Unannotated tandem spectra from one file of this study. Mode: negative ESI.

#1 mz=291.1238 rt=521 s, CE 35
121.0283, 0.008
291.1238, 1.000
